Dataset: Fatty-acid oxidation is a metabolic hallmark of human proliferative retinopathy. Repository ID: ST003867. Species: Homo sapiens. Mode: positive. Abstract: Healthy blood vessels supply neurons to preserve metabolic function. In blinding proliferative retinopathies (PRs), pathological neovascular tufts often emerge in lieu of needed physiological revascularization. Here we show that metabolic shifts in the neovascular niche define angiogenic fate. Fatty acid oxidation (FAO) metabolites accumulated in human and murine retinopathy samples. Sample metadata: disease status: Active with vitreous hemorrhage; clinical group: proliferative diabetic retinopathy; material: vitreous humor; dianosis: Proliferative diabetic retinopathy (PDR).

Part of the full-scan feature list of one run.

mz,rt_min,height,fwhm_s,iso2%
74.096,6.92,1.1e7,2,-
74.096,6.94,1.1e7,2,-
198.185,6.96,2.8e6,15,-
101.071,6.96,2.0e6,8,-
74.096,6.97,1.2e7,6,-
74.096,7.02,1.1e7,3,-
74.096,7.05,1.1e7,2,-
132.102,7.05,3.9e6,2,-
86.096,7.05,1.7e6,2,-
176.066,7.06,3.7e6,2,-
132.102,7.08,1.5e7,2,-
86.096,7.08,7.0e6,4,-
132.102,7.10,1.5e7,4,-
198.185,7.12,2.7e6,3,-
150.058,7.12,2.2e6,2,-
158.027,7.13,1.9e6,2,-
150.058,7.15,2.8e6,3,4
192.159,7.17,1.5e7,4,1
74.096,7.17,1.1e7,8,-
158.027,7.17,1.7e6,2,-
74.096,7.19,1.2e7,2,-
74.096,7.20,1.4e7,2,-
132.102,7.21,6.8e6,4,-
86.096,7.21,4.1e6,3,-
176.066,7.21,2.0e6,4,-
74.096,7.22,2.0e7,2,-
74.096,7.24,2.2e7,2,-
214.089,7.24,1.0e7,13,-
86.096,7.24,4.0e6,4,-
198.185,7.24,2.7e6,13,-
74.096,7.26,2.2e7,4,-
226.951,7.29,6.3e6,2,-
158.027,7.29,1.9e6,7,-
158.964,7.30,4.0e6,2,-
130.109,7.30,3.8e6,2,-
294.939,7.32,1.8e6,2,-
130.109,7.34,1.0e8,3,-
90.977,7.35,7.8e7,3,-
226.951,7.36,2.8e8,3,1
158.964,7.36,1.0e8,4,1
362.926,7.36,4.3e7,5,2
90.977,7.37,7.6e7,2,-
430.914,7.37,4.5e7,5,2
498.901,7.37,2.2e7,5,3
566.888,7.37,1.4e7,5,3
294.939,7.37,1.1e7,4,2
634.876,7.37,1.1e7,5,3
702.863,7.37,8.9e6,5,5
90.977,7.38,7.3e7,2,-
770.850,7.38,7.3e6,5,5
90.977,7.39,5.8e7,4,-
90.977,7.40,4.4e7,2,-
269.126,7.42,2.3e6,4,-
310.201,7.42,2.2e6,3,-
74.096,7.44,7.0e6,2,-
88.076,7.44,2.8e6,2,-
214.089,7.45,1.1e7,3,-
74.096,7.46,7.2e6,2,-
88.076,7.46,4.6e6,3,-
74.096,7.48,6.7e6,5,-
72.081,7.48,6.3e6,2,-
126.136,7.49,2.5e6,2,-
80.131,7.49,1.7e6,2,-
298.025,7.50,4.6e6,5,1
72.081,7.51,1.1e7,2,-
162.050,7.51,9.7e6,5,-
158.027,7.51,2.2e6,12,-
369.098,7.51,2.2e6,4,-
286.201,7.52,4.5e6,3,1
80.131,7.53,7.0e6,3,-
170.100,7.53,4.6e6,5,1
377.149,7.53,1.9e6,4,-
118.086,7.53,1.1e7,3,-
126.136,7.54,9.3e6,3,1
72.081,7.54,8.9e6,3,-
80.131,7.54,6.9e6,4,-
306.075,7.54,2.2e6,5,-
74.096,7.58,6.3e6,2,-
74.096,7.60,6.3e6,5,-
158.027,7.60,2.6e6,4,-
165.113,7.60,2.2e6,17,-
74.096,7.64,6.0e6,9,-
158.027,7.65,2.5e6,10,-
122.924,7.66,2.0e6,2,-
260.186,7.67,1.6e6,4,-
122.924,7.68,1.3e7,3,9
122.924,7.70,2.0e7,2,15
206.886,7.70,8.1e6,4,21
290.847,7.70,5.2e6,4,29
274.873,7.70,2.6e6,5,22
195.977,7.71,2.7e6,5,13
122.924,7.72,1.7e7,2,17
181.961,7.73,3.5e6,5,15
106.050,7.73,1.7e6,5,-
74.096,7.78,5.2e6,6,-
266.139,7.78,1.9e6,4,-
320.075,7.79,2.5e6,4,6
282.120,7.80,4.0e6,4,-
150.112,7.82,1.7e6,4,-
90.055,7.85,2.1e6,2,-
165.967,7.86,2.8e6,5,15
90.055,7.87,2.7e6,3,-
134.019,7.87,1.6e6,4,-
120.102,7.91,3.0e6,3,-
246.170,7.93,9.6e6,5,1
74.096,7.94,6.0e6,7,-
158.027,7.94,2.4e6,4,-
198.185,7.96,3.0e6,40,-
171.149,7.96,1.7e6,38,-
74.096,7.99,4.8e6,2,-
214.090,8.01,1.4e7,35,-
74.096,8.01,5.5e6,8,-
130.050,8.02,3.1e6,2,-
147.076,8.02,2.8e6,2,-
191.040,8.03,2.8e6,2,-
169.058,8.03,2.6e6,2,-
207.014,8.03,1.6e6,2,-
131.118,8.04,1.6e6,3,-
130.050,8.05,3.5e7,2,-
152.032,8.05,6.0e6,2,-
84.044,8.05,1.9e6,2,-
207.014,8.07,3.3e6,7,7
543.116,8.07,1.6e6,8,-
130.050,8.08,1.5e8,4,1
147.076,8.08,1.4e8,3,1
84.044,8.08,8.6e6,2,-
167.022,8.08,2.7e6,5,6
185.032,8.08,2.8e7,3,8
191.040,8.08,9.8e6,4,1
74.096,8.08,4.1e6,3,-
359.091,8.08,4.0e6,8,-
101.071,8.08,3.4e6,4,-
169.058,8.09,1.0e8,5,1
151.048,8.09,2.6e7,5,-
152.032,8.09,2.0e7,5,1
131.053,8.09,8.1e6,4,-
527.142,8.13,4.9e6,8,-
148.080,8.14,2.4e6,3,-
116.071,8.14,6.1e6,2,-
232.154,8.15,1.5e7,5,1
70.065,8.16,4.2e6,2,-
76.076,8.16,3.7e6,2,-
233.158,8.16,1.8e6,3,-
117.074,8.17,1.8e6,2,-
76.076,8.19,3.8e7,2,-
117.074,8.19,3.3e6,4,-
76.076,8.20,5.8e7,2,-
116.071,8.20,5.5e7,4,-
151.144,8.20,1.1e7,2,1
74.096,8.20,4.4e6,6,-
160.034,8.20,2.1e6,4,-
70.065,8.21,6.9e6,3,-
76.076,8.22,1.0e8,2,-
151.144,8.22,2.6e7,3,-
76.076,8.24,7.8e7,2,-
76.076,8.25,6.3e7,2,-
203.139,8.28,3.1e6,4,-
171.149,8.29,1.7e6,19,-
74.096,8.31,4.3e6,6,-
186.112,8.31,3.1e6,4,-
136.048,8.35,5.4e6,2,-
158.027,8.35,2.6e6,15,-
74.096,8.35,4.5e6,4,-
198.185,8.35,3.1e6,17,-
247.166,8.36,2.1e7,12,-
124.087,8.36,6.6e6,5,-
137.071,8.36,2.8e6,3,-
104.107,8.37,1.9e7,2,-
132.077,8.38,1.8e8,2,-
285.128,8.38,6.3e6,4,-
132.077,8.39,1.9e8,4,-
104.107,8.39,6.2e7,2,-
154.059,8.39,2.7e7,3,-
124.087,8.39,6.6e6,2,-
90.055,8.39,2.7e6,4,-
133.074,8.39,1.9e6,4,-
263.146,8.39,1.6e6,4,-
104.107,8.40,9.6e7,2,-
136.048,8.40,1.7e7,4,-
170.032,8.40,6.5e6,7,-
74.096,8.41,3.9e6,3,-
176.103,8.41,2.2e6,3,-
159.076,8.42,2.4e6,4,-
104.107,8.42,1.5e8,3,-
105.110,8.42,9.1e6,4,-
158.027,8.43,3.0e6,17,-
160.097,8.44,5.2e6,2,-
104.107,8.45,1.1e8,2,-
74.096,8.45,4.1e6,2,-
276.144,8.45,2.0e6,5,-
218.139,8.47,3.1e7,4,1
198.185,8.47,3.1e6,13,-
182.079,8.48,5.8e6,4,1
74.096,8.48,4.4e6,4,-
160.097,8.49,3.0e7,5,1
198.053,8.49,5.6e6,4,7
161.100,8.49,2.2e6,4,-
160.133,8.49,2.2e7,2,-
219.142,8.50,1.8e6,3,-
161.136,8.51,5.8e6,2,-
139.988,8.52,3.1e6,5,-
143.959,8.52,2.2e6,5,-
160.133,8.53,6.8e7,4,-
161.136,8.54,6.2e6,3,-
184.985,8.55,6.4e6,10,39
139.988,8.55,3.3e6,3,37
140.996,8.55,2.0e6,7,41
198.087,8.55,2.6e6,4,-
143.959,8.55,2.4e6,5,38
74.096,8.57,4.2e6,3,-
74.096,8.59,4.3e6,7,-
151.035,8.60,2.5e6,2,-
104.071,8.60,1.9e6,4,-
110.009,8.61,2.0e6,2,-
128.019,8.62,4.8e6,2,-
94.045,8.63,5.0e6,3,-
110.009,8.65,2.3e7,3,15
169.046,8.65,2.3e6,3,1
151.035,8.66,7.1e7,2,14
152.037,8.66,8.7e6,4,5
82.537,8.66,3.1e6,3,-
129.020,8.66,1.7e6,5,3
128.019,8.67,1.3e7,5,16
265.016,8.67,7.3e6,4,25
94.045,8.67,5.4e6,3,-
241.999,8.67,4.2e6,4,27
123.040,8.67,3.9e6,4,12
192.062,8.67,2.4e6,6,14
223.989,8.67,2.2e6,4,26
151.035,8.69,6.5e7,4,16
110.009,8.69,2.4e7,4,14
130.086,8.69,1.9e6,2,-
74.096,8.72,4.1e6,2,-
130.086,8.73,3.0e6,3,-
158.027,8.73,2.8e6,11,-
125.986,8.74,4.5e6,2,-
171.149,8.76,1.8e6,46,-
84.960,8.76,7.9e6,2,-
198.185,8.76,3.2e6,9,-
84.960,8.79,1.9e7,3,-
255.944,8.80,1.1e7,6,1
214.917,8.80,1.0e7,6,2
143.997,8.80,7.5e6,6,-
102.034,8.80,3.7e6,3,-
232.928,8.80,3.5e6,6,-
344.875,8.80,1.7e6,5,-
125.986,8.81,8.1e7,6,1
90.526,8.81,4.2e6,4,-
126.989,8.81,2.6e6,4,-
273.955,8.81,2.5e6,6,-
296.971,8.81,2.3e6,6,-
129.979,8.81,1.8e6,8,-
204.123,8.82,3.5e8,5,1
167.013,8.82,4.2e7,9,1
84.960,8.82,1.7e7,3,1
145.049,8.82,1.9e6,5,-
208.039,8.82,1.6e6,10,-
84.960,8.83,1.8e7,4,1
74.096,8.86,4.4e6,10,-
84.960,8.87,1.2e7,4,-
262.165,8.87,2.3e6,4,-
84.960,8.88,1.2e7,5,-
198.185,8.88,2.8e6,3,-
74.096,8.90,3.9e6,2,-
146.117,8.90,6.4e6,2,-
162.112,8.91,6.5e6,2,-
90.526,8.91,1.7e6,5,-
125.986,8.92,3.2e7,7,-
84.960,8.92,7.4e6,2,-
138.055,8.92,2.2e6,2,-
118.086,8.95,2.3e6,4,-
163.115,8.96,1.6e7,2,-
138.055,8.96,4.0e6,2,-
74.096,8.96,4.3e6,9,-
248.149,8.96,2.1e6,5,-
162.112,8.98,4.5e8,5,1
246.171,8.98,2.5e6,8,-
184.094,8.98,2.3e6,5,-
118.086,9.00,1.2e7,2,-
162.116,9.01,3.1e6,4,-
162.108,9.01,1.6e6,4,-
118.086,9.03,6.9e7,2,-
118.086,9.04,1.7e8,2,1
119.089,9.06,1.2e7,2,-
257.147,9.06,6.3e6,4,-
140.068,9.06,4.7e6,5,-
156.042,9.06,1.9e6,5,8
118.086,9.07,2.0e8,3,-
163.116,9.09,5.5e6,2,-
118.086,9.10,1.1e8,2,-
162.112,9.11,5.8e7,4,-
74.096,9.11,4.1e6,3,-
125.986,9.12,8.2e6,11,-
198.185,9.12,3.2e6,16,-
74.096,9.13,4.1e6,3,-
158.027,9.17,3.0e6,15,-
167.013,9.20,3.6e6,19,-
74.096,9.21,4.0e6,5,-
74.096,9.22,3.8e6,2,-
175.119,9.27,7.7e7,6,-
176.122,9.27,5.2e6,6,-
197.101,9.28,2.2e6,6,-
144.102,9.29,4.4e6,2,-
125.986,9.31,4.4e6,7,-
144.102,9.31,3.8e7,2,-
116.071,9.33,3.3e6,2,-
132.102,9.33,1.8e6,5,-
145.105,9.35,1.5e7,3,-
74.096,9.35,4.2e6,13,-
158.027,9.35,3.0e6,10,-
133.097,9.35,3.0e6,3,-
144.102,9.36,2.0e8,3,-
116.071,9.36,5.4e6,2,-
198.185,9.36,2.8e6,3,-
318.213,9.36,2.3e6,5,-
309.178,9.37,2.4e6,3,-
116.071,9.38,5.4e6,4,-
176.122,9.38,1.7e6,7,-
145.105,9.39,1.2e7,3,-
147.113,9.44,1.1e7,2,-
116.071,9.44,4.9e6,3,-
158.027,9.44,2.9e6,15,-
130.086,9.45,2.3e7,3,-
84.081,9.45,3.1e6,2,-
158.117,9.47,2.2e6,4,-
147.113,9.48,5.5e7,5,-
130.086,9.48,3.9e7,3,-
156.077,9.48,1.3e7,3,-
169.095,9.48,4.2e6,4,1
129.102,9.48,1.9e6,5,-
191.077,9.48,1.7e6,4,-
198.185,9.49,3.0e6,7,-
116.071,9.51,2.4e6,5,-
131.090,9.51,2.1e6,2,-
110.071,9.51,2.1e6,3,-
156.077,9.51,1.5e7,7,-
178.059,9.52,2.6e6,10,-
84.081,9.53,1.8e6,4,-
125.986,9.54,2.8e6,3,-
74.096,9.55,3.8e6,6,-
74.096,9.59,3.7e6,3,-
156.077,9.64,6.6e6,5,-
214.089,9.65,1.6e7,130,-
74.096,9.66,3.8e6,3,-
125.986,9.68,2.5e6,3,-
74.096,9.69,3.7e6,4,-
229.155,9.70,1.1e7,6,1
125.986,9.72,2.4e6,3,-
144.102,9.73,2.1e6,6,-
74.096,9.76,3.7e6,4,-
158.027,9.77,2.8e6,4,-
203.150,9.79,9.8e6,5,-
158.027,9.83,2.9e6,4,-
125.986,9.85,2.3e6,2,-
74.096,9.89,3.8e6,12,-
125.986,9.91,2.2e6,5,-
158.027,9.93,2.9e6,7,-
125.986,9.96,2.1e6,4,-
158.027,9.97,2.8e6,5,-
125.986,9.99,2.1e6,4,-
170.092,10.01,2.9e6,3,-
170.092,10.04,3.2e6,5,-
198.185,10.08,3.0e6,10,-
74.096,10.09,3.7e6,13,-
158.027,10.12,3.0e6,11,-
125.986,10.16,2.0e6,3,-
125.986,10.20,1.9e6,3,-
125.986,10.26,2.0e6,4,-
158.027,10.28,2.9e6,7,-
125.986,10.32,1.9e6,3,-
158.027,10.33,2.7e6,2,-
175.144,10.40,2.5e6,6,-
158.027,10.42,3.1e6,6,-
198.124,10.44,2.2e6,5,-
229.155,10.47,4.5e6,6,1
170.092,10.49,1.6e6,22,-
258.110,10.50,4.6e6,5,1
125.986,10.50,1.7e6,5,-
74.096,10.51,3.4e6,3,-
158.027,10.53,2.9e6,5,-
158.027,10.59,2.9e6,5,-
125.986,10.60,1.7e6,3,-
74.096,10.61,3.4e6,3,-
158.027,10.64,2.8e6,2,-
125.986,10.65,1.7e6,3,-
74.096,10.79,3.3e6,3,-
74.096,10.83,3.6e6,4,-
125.986,10.84,1.6e6,10,-
74.096,10.93,3.3e6,3,-
125.986,10.93,1.6e6,3,-
74.096,10.97,3.6e6,3,-
158.027,10.98,3.0e6,29,-
74.096,11.14,3.5e6,5,-
74.096,11.19,3.6e6,9,-
189.160,11.40,8.9e6,7,1
74.096,11.48,3.5e6,16,-
158.027,11.58,2.9e6,3,-
74.096,11.59,3.4e6,3,-
74.096,11.63,3.2e6,3,-
158.027,11.67,3.1e6,6,-
